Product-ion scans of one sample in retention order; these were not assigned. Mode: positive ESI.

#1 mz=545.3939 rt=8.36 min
- S, > 50 %: 545.393
- W, ≤ 10 %: 95.078 159.121 199.154 217.202 529.396 542.379 543.341 543.383 543.409

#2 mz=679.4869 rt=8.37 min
- S, > 50 %: 677.485 679.487
- M, 10–50 %: 184.072 676.502
- W, ≤ 10 %: 200.956 659.439 661.462 663.467 675.459 676.373

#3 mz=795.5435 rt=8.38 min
- S, > 50 %: 523.373 795.550
- M, 10–50 %: 524.374 581.415 777.529 791.532 791.581 792.579 793.528 793.558

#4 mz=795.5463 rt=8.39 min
- S, > 50 %: 523.376 793.543
- M, 10–50 %: 184.071 410.338 524.373 565.392 581.410 777.550 791.551 792.581

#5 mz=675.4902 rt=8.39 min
- S, > 50 %: 675.494
- M, 10–50 %: 184.073 659.449 673.473
- W, ≤ 10 %: 200.947 505.369 625.496 655.450 657.465 658.487

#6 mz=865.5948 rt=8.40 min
- S, > 50 %: 863.595 865.607
- M, 10–50 %: 264.261 847.593 848.582 861.590 861.635 862.599
- W, ≤ 10 %: 184.077 607.442

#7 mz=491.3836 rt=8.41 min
- S, > 50 %: 491.381
- W, ≤ 10 %: 109.097 200.141 228.103 252.126 451.288 451.334 489.301 489.343 489.379

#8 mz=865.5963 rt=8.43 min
- S, > 50 %: 863.588 865.605
- M, 10–50 %: 847.598 861.606 862.585 862.632 863.532
- W, ≤ 10 %: 264.274 483.344 749.530

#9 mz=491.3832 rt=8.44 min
- S, > 50 %: 491.385
- W, ≤ 10 %: 133.101 163.091 175.155 184.074 449.352 462.471 473.355 489.311 489.346

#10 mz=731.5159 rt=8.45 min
- S, > 50 %: 731.515
- M, 10–50 %: 184.073 713.493 729.496
- W, ≤ 10 %: 489.362 711.478 714.511 715.510 728.471 728.522

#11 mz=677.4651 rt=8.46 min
- S, > 50 %: 675.484
- M, 10–50 %: 184.073 200.954 657.468 674.482 675.365
- W, ≤ 10 %: 185.075 563.398 629.485 659.463

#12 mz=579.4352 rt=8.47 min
- S, > 50 %: 579.438
- M, 10–50 %: 577.422
- W, ≤ 10 %: 95.084 153.088 159.119 282.152 545.389 547.411 576.402 577.311

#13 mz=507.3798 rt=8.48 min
- S, > 50 %: 507.381
- M, 10–50 %: 198.128 504.437 505.398
- W, ≤ 10 %: 125.095 180.115 191.143 199.136 225.164 232.135

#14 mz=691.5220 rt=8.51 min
- S, > 50 %: 691.523
- M, 10–50 %: 673.516 689.503
- W, ≤ 10 %: 184.071 338.334 419.290 671.490 674.523 688.505 689.391

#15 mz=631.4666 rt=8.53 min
- S, > 50 %: 631.469
- M, 10–50 %: 629.453
- W, ≤ 10 %: 121.103 192.139 613.451 615.482 616.472 628.429 628.457 629.232

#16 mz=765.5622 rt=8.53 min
- S, > 50 %: 763.541 765.563
- M, 10–50 %: 762.545
- W, ≤ 10 %: 184.073 715.564 716.561 745.503 746.525 747.545 761.561

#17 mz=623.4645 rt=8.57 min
- S, > 50 %: 623.464
- M, 10–50 %: 393.980 455.986 477.987 539.995 541.008 558.011 621.449
- W, ≤ 10 %: 351.947 413.969

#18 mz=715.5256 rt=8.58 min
- S, > 50 %: 715.528
- M, 10–50 %: 697.514 698.513 713.508
- W, ≤ 10 %: 184.073 360.322 671.550 699.491 699.524 712.508

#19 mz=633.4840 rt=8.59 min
- S, > 50 %: 631.470 633.483
- M, 10–50 %: 615.466 630.456
- W, ≤ 10 %: 109.102 187.154 264.269 505.363 613.464 616.487

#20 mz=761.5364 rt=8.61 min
- S, > 50 %: 759.550 761.532
- M, 10–50 %: 184.075 715.566 745.531 757.556 758.543
- W, ≤ 10 %: 741.549 743.556 746.523

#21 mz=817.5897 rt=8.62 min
- S, > 50 %: 815.574 817.593
- M, 10–50 %: 184.075 814.586
- W, ≤ 10 %: 767.601 797.557 799.573 801.582 813.553 815.451

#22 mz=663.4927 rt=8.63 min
- S, > 50 %: 661.506 663.493
- M, 10–50 %: 643.507 645.484 660.494
- W, ≤ 10 %: 603.481 642.491 644.494 646.440 646.479

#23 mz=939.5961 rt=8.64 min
- S, > 50 %: 939.602
- M, 10–50 %: 935.605 935.669 936.670 937.602
- W, ≤ 10 %: 119.083 221.149 226.955 935.506 935.553

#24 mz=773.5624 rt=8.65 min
- S, > 50 %: 771.553 773.564
- M, 10–50 %: 184.073 770.567
- W, ≤ 10 %: 226.952 753.547 755.544 759.514 769.537 769.570

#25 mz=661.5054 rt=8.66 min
- S, > 50 %: 659.500 661.505
- M, 10–50 %: 643.503 645.481
- W, ≤ 10 %: 603.469 641.498 642.494 644.513 646.487 658.479

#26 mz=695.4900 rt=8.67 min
- S, > 50 %: 421.301 692.529 693.497
- M, 10–50 %: 251.124 319.186 387.251 422.303 479.351 677.478 691.531

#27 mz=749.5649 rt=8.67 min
- S, > 50 %: 749.566
- M, 10–50 %: 731.560 746.547 747.548
- W, ≤ 10 %: 184.073 729.485 732.560 733.520 745.546 747.412

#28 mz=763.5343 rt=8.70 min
- S, > 50 %: 761.540 763.538
- M, 10–50 %: 184.073 591.437 649.480 715.552 745.507 759.516 759.556 760.555

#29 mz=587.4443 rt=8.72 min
- S, > 50 %: 587.438
- M, 10–50 %: 585.427
- W, ≤ 10 %: 136.092 149.058 158.974 187.126 192.113 311.204 330.217 529.376

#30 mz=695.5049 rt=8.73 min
- S, > 50 %: 693.502
- M, 10–50 %: 249.151 387.244 421.305 422.312 635.475 645.523 646.522 692.510
- W, ≤ 10 %: 675.475

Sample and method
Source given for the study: animalia
MS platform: maXis
Preparation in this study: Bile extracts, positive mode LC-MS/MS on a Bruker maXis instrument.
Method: positive mode LC-MS/MS, maXis
Material: bile
Study: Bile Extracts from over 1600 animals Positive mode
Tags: Bile Acids, Animals, Bile Salts
